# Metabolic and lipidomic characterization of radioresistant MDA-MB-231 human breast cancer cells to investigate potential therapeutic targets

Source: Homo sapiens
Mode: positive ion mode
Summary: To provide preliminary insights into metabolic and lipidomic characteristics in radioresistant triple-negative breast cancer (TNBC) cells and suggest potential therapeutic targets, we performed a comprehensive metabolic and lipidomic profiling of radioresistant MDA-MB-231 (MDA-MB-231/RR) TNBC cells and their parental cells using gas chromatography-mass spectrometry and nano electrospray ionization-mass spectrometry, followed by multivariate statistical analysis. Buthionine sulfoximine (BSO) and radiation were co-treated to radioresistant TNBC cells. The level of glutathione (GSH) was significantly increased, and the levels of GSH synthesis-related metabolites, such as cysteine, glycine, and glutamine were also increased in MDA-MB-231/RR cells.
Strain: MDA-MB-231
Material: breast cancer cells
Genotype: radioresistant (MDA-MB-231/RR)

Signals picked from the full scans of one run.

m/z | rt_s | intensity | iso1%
773.2 | 54 | 2.0e4 | -
623.3 | 54 | 1.9e4 | -
834.1 | 54 | 2.8e4 | -
766.3 | 54 | 2.4e4 | 76
798.8 | 54 | 2.0e4 | -
827.7 | 54 | 1.9e4 | -
686.3 | 54 | 1.9e4 | -
641.6 | 54 | 1.8e4 | -
734.5 | 54 | 3.8e4 | -
532.2 | 54 | 3.5e4 | -
768.3 | 54 | 3.0e4 | 58
775.2 | 54 | 2.9e4 | -
608.4 | 54 | 2.8e4 | -
795.7 | 54 | 2.7e4 | -
585.4 | 54 | 2.7e4 | -
504.6 | 54 | 2.6e4 | -
833.3 | 54 | 2.5e4 | -
1042.0 | 54 | 2.2e4 | -
1033.0 | 54 | 2.0e4 | 85
762.6 | 54 | 3.7e4 | -
832.6 | 54 | 2.7e4 | -
1058.6 | 54 | 2.7e4 | -
774.5 | 54 | 2.5e4 | -
509.0 | 54 | 2.3e4 | -
1034.9 | 54 | 2.2e4 | -
794.6 | 54 | 2.1e4 | -
783.3 | 54 | 2.0e4 | -
1008.6 | 54 | 1.8e4 | -
815.8 | 54 | 2.6e4 | -
626.7 | 54 | 2.3e4 | -
685.8 | 54 | 1.9e4 | -
1034.6 | 54 | 1.9e4 | -
639.2 | 54 | 1.8e4 | -
768.5 | 54 | 3.3e4 | -
564.2 | 54 | 2.7e4 | -
746.2 | 54 | 2.5e4 | -
532.7 | 54 | 2.0e4 | -
733.5 | 54 | 3.6e4 | -
808.6 | 54 | 2.8e4 | 80
985.4 | 54 | 2.7e4 | 84
894.6 | 54 | 2.2e4 | -
672.1 | 54 | 2.0e4 | -
676.3 | 54 | 1.9e4 | -
791.8 | 54 | 1.9e4 | -
807.4 | 54 | 1.9e4 | -
785.7 | 54 | 3.3e4 | -
822.5 | 54 | 2.9e4 | -
834.5 | 54 | 2.3e4 | -
586.3 | 54 | 2.0e4 | -
785.0 | 55 | 2.9e4 | -
821.1 | 55 | 2.7e4 | -
780.8 | 55 | 1.8e4 | -
748.4 | 55 | 2.7e4 | -
776.2 | 55 | 2.5e4 | -
612.2 | 55 | 2.1e4 | -
835.2 | 55 | 2.1e4 | 71
1168.3 | 55 | 1.9e4 | -
680.0 | 55 | 1.9e4 | -
806.0 | 55 | 1.8e4 | -
608.9 | 55 | 3.8e4 | -
732.1 | 55 | 2.7e4 | -
579.4 | 55 | 2.5e4 | -
718.4 | 55 | 2.4e4 | -
685.0 | 55 | 2.2e4 | -
593.7 | 55 | 1.9e4 | -
799.9 | 55 | 3.1e4 | -
615.1 | 55 | 2.7e4 | -
832.1 | 55 | 2.6e4 | -
1042.6 | 55 | 2.1e4 | -
746.5 | 55 | 3.7e4 | -
610.7 | 55 | 3.6e4 | -
586.2 | 55 | 3.0e4 | -
721.4 | 55 | 2.9e4 | -
730.5 | 55 | 2.7e4 | -
734.0 | 55 | 2.6e4 | -
834.0 | 55 | 2.4e4 | -
776.5 | 55 | 2.2e4 | -
744.4 | 55 | 2.1e4 | -
744.0 | 55 | 1.9e4 | -
1086.0 | 55 | 1.9e4 | -
614.1 | 55 | 1.9e4 | -
531.7 | 55 | 1.9e4 | -
592.7 | 55 | 2.8e4 | -
1036.2 | 55 | 2.7e4 | -
766.5 | 55 | 2.3e4 | -
780.5 | 55 | 1.8e4 | -
784.1 | 55 | 2.7e4 | -
986.0 | 55 | 2.3e4 | -
793.3 | 55 | 2.1e4 | -
578.6 | 55 | 3.6e4 | -
896.9 | 55 | 2.7e4 | -
811.5 | 55 | 2.2e4 | -
792.1 | 55 | 2.2e4 | -
562.7 | 55 | 2.1e4 | -
677.2 | 55 | 1.9e4 | -
1168.6 | 55 | 1.9e4 | -
817.2 | 56 | 3.5e4 | -
626.9 | 56 | 2.3e4 | -
813.6 | 56 | 2.1e4 | 83
671.2 | 56 | 2.1e4 | -
